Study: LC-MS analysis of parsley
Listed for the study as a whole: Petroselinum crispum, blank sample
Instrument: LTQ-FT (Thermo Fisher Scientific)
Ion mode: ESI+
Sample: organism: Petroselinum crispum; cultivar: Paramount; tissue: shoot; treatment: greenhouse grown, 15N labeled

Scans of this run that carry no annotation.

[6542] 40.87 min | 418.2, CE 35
	365.1; 999
	382.7; 87

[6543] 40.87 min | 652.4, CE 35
	473.1; 999

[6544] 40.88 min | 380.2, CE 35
	198.9; 66
	233.8; 49
	238.0; 46
	255.1; 103
	259.9; 100
	266.0; 135
	278.0; 115
	289.6; 86
	292.1; 49
	303.9; 299
	309.0; 96
	310.2; 91
	318.1; 85
	319.1; 54
	320.2; 497
	321.4; 78
	332.0; 130
	334.1; 217
	338.3; 161
	342.7; 133
	352.1; 111
	356.6; 161
	362.3; 999
	363.2; 80
	366.3; 91
	371.2; 94

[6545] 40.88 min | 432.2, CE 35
	130.9; 273
	147.6; 405
	149.1; 999
	186.3; 653
	204.0; 522
	206.1; 254
	249.1; 944
	282.5; 209
	312.4; 258
	318.2; 273
	330.1; 231
	361.2; 727
	372.2; 388
	387.6; 412
	402.2; 567
	405.2; 819
	414.0; 836
	415.5; 630

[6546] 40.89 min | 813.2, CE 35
	271.1; 723
	433.1; 939
	519.2; 102
	565.2; 67
	595.2; 114
	637.2; 85
	651.1; 77
	681.2; 999
	727.1; 115
	763.2; 50
	780.2; 54
	781.3; 291
	795.4; 61

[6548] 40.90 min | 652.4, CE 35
	473.1; 999

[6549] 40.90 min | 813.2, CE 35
	271.1; 769
	433.2; 997
	519.2; 103
	565.2; 66
	595.1; 119
	637.1; 90
	651.2; 89
	681.2; 999
	727.1; 131
	780.3; 50
	781.4; 185

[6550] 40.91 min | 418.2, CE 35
	257.0; 41
	258.2; 61
	365.2; 110
	366.1; 999
	383.8; 151
	401.1; 182

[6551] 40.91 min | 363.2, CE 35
	144.9; 104
	147.0; 999
	189.1; 171
	191.1; 296
	235.1; 299
	277.2; 126
	321.1; 95
	347.2; 97

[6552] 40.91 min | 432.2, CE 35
	131.0; 117
	165.7; 117
	241.3; 118
	248.5; 125
	266.4; 76
	321.4; 360
	328.9; 100
	339.3; 107
	348.1; 127
	361.0; 337
	365.2; 999
	370.3; 109
	372.3; 240
	377.7; 396
	378.6; 581
	396.3; 242
	413.0; 150
	415.1; 650
	417.0; 215

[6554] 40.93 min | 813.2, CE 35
	271.1; 745
	433.2; 973
	519.1; 97
	565.2; 63
	595.1; 125
	637.1; 89
	651.2; 80
	681.1; 999
	727.0; 119
	781.4; 111

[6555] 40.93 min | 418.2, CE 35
	365.5; 210
	366.2; 999
	382.7; 42
	383.6; 55
	400.5; 45
	401.3; 97

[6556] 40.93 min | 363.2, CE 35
	145.0; 135
	147.0; 999
	189.0; 234
	191.0; 272
	233.1; 43
	234.9; 309
	277.0; 119
	307.1; 46
	321.1; 56
	347.1; 115

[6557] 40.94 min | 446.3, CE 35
	147.0; 63
	235.0; 47
	365.1; 999

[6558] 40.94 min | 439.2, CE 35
	317.2; 178
	421.2; 999

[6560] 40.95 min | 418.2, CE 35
	365.2; 165
	366.2; 999
	383.2; 81
	384.0; 44
	401.2; 51

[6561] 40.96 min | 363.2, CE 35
	145.1; 118
	147.0; 999
	189.1; 257
	191.0; 238
	233.0; 49
	235.0; 403
	277.1; 111
	321.0; 83
	347.2; 47

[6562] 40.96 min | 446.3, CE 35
	147.0; 60
	365.1; 999

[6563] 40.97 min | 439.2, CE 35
	317.1; 107
	421.2; 999

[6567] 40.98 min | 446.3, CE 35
	146.9; 67
	365.1; 999

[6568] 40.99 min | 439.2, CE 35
	317.2; 120
	421.1; 999

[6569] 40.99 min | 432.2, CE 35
	131.1; 49
	229.0; 50
	235.0; 55
	240.0; 53
	249.2; 153
	251.3; 42
	284.1; 117
	342.9; 125
	345.2; 73
	361.4; 99
	365.1; 999
	369.3; 51
	372.3; 66
	379.1; 340
	402.3; 52
	404.4; 93
	413.3; 66
	415.1; 457
	417.0; 70
	422.9; 106

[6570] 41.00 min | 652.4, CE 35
	473.3; 788
	474.3; 999

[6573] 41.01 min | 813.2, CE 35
	271.0; 561
	272.1; 362
	433.0; 491
	434.1; 657
	519.1; 59
	520.2; 70
	566.2; 65
	595.1; 47
	596.1; 100
	638.2; 67
	652.2; 70
	681.1; 267
	682.1; 999
	728.1; 106

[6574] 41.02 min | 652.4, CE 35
	473.3; 704
	474.3; 999

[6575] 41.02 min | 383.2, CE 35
	134.2; 82
	149.3; 76
	158.8; 113
	171.2; 138
	185.3; 76
	187.2; 142
	201.0; 107
	243.2; 100
	263.2; 154
	277.5; 55
	293.4; 131
	305.2; 75
	321.1; 123
	335.2; 144
	347.3; 157
	353.0; 144
	354.0; 124
	355.1; 553
	365.1; 999
	368.1; 201
	373.7; 200
	382.9; 144

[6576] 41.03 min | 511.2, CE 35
	453.3; 999
	493.3; 89

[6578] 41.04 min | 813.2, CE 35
	271.0; 565
	272.1; 319
	433.0; 529
	434.1; 661
	519.1; 50
	520.2; 63
	565.1; 66
	566.1; 213
	595.1; 42
	596.1; 98
	638.2; 55
	652.2; 69
	681.1; 227
	682.1; 999
	728.0; 115
	796.2; 48

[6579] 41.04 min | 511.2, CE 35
	453.2; 999
	493.3; 136

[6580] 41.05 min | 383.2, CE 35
	127.1; 277
	159.0; 240
	174.9; 145
	201.2; 183
	207.1; 528
	208.1; 146
	220.9; 468
	223.4; 193
	243.0; 463
	244.9; 157
	253.2; 290
	259.2; 285
	290.1; 216
	298.4; 229
	303.9; 251
	312.4; 261
	319.1; 217
	321.1; 302
	325.2; 518
	329.3; 662
	337.3; 193
	341.2; 205
	346.9; 632
	347.6; 332
	351.4; 490
	355.2; 383
	365.3; 999
	368.1; 940

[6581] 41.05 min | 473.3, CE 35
	147.0; 244
	175.1; 63
	177.0; 321
	191.0; 239
	207.1; 140
	219.0; 95
	221.0; 203
	235.0; 860
	251.2; 70
	253.0; 74
	264.9; 153
	279.1; 410
	295.1; 90
	297.3; 131
	309.1; 113
	323.1; 287
	339.2; 93
	341.3; 120
	353.2; 76
	366.9; 224
	371.2; 140
	385.2; 290
	411.2; 97
	415.3; 84
	427.2; 360
	429.2; 316
	437.0; 90
	455.1; 999

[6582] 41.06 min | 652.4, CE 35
	473.2; 697
	474.2; 999

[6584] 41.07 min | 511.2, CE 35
	453.3; 999
	493.2; 146

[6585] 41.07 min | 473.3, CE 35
	146.9; 117
	175.1; 100
	177.1; 314
	191.0; 266
	207.0; 134
	221.1; 316
	235.0; 757
	251.1; 104
	253.1; 114
	265.1; 258
	279.0; 341
	297.3; 287
	309.1; 208
	323.0; 299
	327.2; 92
	333.0; 97
	339.0; 91
	352.7; 84
	367.0; 379
	371.2; 129
	383.4; 84
	385.3; 150
	411.1; 136
	427.1; 279
	429.2; 383
	437.2; 115
	454.6; 281
	455.3; 999

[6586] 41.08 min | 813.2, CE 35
	271.1; 655
	317.1; 181
	359.0; 48
	433.1; 790
	519.1; 95
	547.2; 81
	565.1; 999
	595.2; 111
	607.1; 42
	637.3; 61
	651.2; 67
	663.1; 47
	681.1; 870
	727.0; 95
	795.0; 72

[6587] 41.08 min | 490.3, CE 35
	456.3; 59
	473.4; 174
	474.2; 999

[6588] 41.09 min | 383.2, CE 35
	143.3; 229
	158.4; 187
	178.8; 134
	183.2; 187
	207.0; 413
	219.0; 246
	229.3; 221
	237.1; 206
	263.1; 240
	284.9; 142
	291.7; 484
	295.4; 169
	311.3; 311
	312.3; 249
	319.1; 318
	326.9; 227
	335.7; 159
	337.5; 170
	341.2; 212
	347.0; 413
	350.3; 143
	351.3; 345
	355.4; 999
	356.3; 152
	365.2; 891
	368.2; 481
	369.0; 293
	374.2; 776

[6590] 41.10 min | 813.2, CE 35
	271.0; 362
	317.1; 169
	359.1; 53
	433.1; 466
	519.2; 47
	547.2; 64
	565.1; 999
	595.1; 50
	651.2; 44
	681.2; 470
	727.1; 54
	795.1; 61

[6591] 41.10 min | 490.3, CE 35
	456.1; 55
	474.1; 999

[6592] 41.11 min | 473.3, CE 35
	147.0; 74
	177.0; 262
	190.9; 215
	206.9; 147
	221.1; 145
	235.1; 795
	265.0; 57
	279.1; 172
	295.1; 88
	297.2; 197
	309.1; 50
	311.1; 61
	323.2; 188
	333.3; 73
	367.1; 144
	371.3; 84
	385.1; 142
	411.3; 83
	427.2; 267
	429.3; 316
	437.1; 51
	455.1; 999

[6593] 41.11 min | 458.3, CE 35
	279.1; 999

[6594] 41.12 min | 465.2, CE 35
	171.1; 68
	250.3; 43
	267.2; 48
	285.1; 61
	301.1; 43
	303.1; 694
	315.1; 59
	321.2; 50
	323.2; 69
	331.2; 64
	333.1; 46
	344.7; 42
	358.9; 62
	392.3; 47
	399.2; 102
	421.1; 142
	423.3; 362
	429.2; 149
	447.3; 999
	449.2; 49
	455.9; 78

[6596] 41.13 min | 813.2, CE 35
	271.1; 177
	317.1; 180
	359.1; 51
	433.1; 210
	547.1; 74
	565.1; 999
	607.1; 50
	681.2; 205
	795.0; 68

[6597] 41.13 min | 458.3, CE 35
	279.1; 999

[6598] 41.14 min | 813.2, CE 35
	271.0; 378
	272.2; 202
	317.1; 165
	318.2; 124
	359.1; 76
	360.2; 67
	433.2; 305
	434.2; 307
	548.2; 103
	565.2; 471
	566.1; 999
	590.2; 70
	596.2; 68
	608.2; 69
	638.2; 63
	652.2; 55
	681.1; 172
	682.1; 570
	728.1; 85
	778.1; 43
	796.0; 120

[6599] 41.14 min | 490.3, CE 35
	456.1; 68
	473.4; 184
	474.2; 999

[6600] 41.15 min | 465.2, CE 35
	260.3; 56
	299.1; 45
	300.9; 61
	302.4; 158
	303.3; 564
	311.3; 47
	317.4; 54
	321.3; 141
	333.2; 110
	334.9; 59
	345.2; 72
	363.1; 44
	369.0; 205
	382.0; 67
	385.4; 48
	403.1; 78
	419.0; 42
	420.5; 105
	421.2; 379
	423.2; 416
	424.3; 69
	429.2; 156
	447.1; 999
	456.4; 65

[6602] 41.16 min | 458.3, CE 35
	279.1; 999

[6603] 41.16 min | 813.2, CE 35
	271.1; 202
	272.2; 92
	317.1; 129
	318.1; 152
	360.2; 60
	433.1; 179
	434.1; 201
	547.1; 52
	548.1; 80
	565.1; 430
	566.1; 999
	590.2; 50
	596.1; 40
	608.2; 105
	681.3; 151
	682.2; 237
	796.2; 113

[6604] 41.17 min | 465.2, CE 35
	170.9; 61
	217.0; 43
	259.1; 45
	285.2; 80
	292.4; 57
	301.3; 142
	302.2; 172
	303.2; 582
	321.3; 183
	327.1; 69
	332.1; 50
	333.0; 56
	335.0; 45
	345.2; 103
	399.1; 58
	403.4; 117
	404.8; 71
	411.0; 66
	417.3; 66
	421.3; 202
	422.3; 44
	423.3; 392
	424.5; 49
	429.2; 311
	437.2; 74
	447.1; 999
	448.0; 48
	456.4; 190

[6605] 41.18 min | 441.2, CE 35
	147.0; 165
	205.1; 999
	219.2; 66
	277.1; 175
	295.2; 743
	423.3; 386
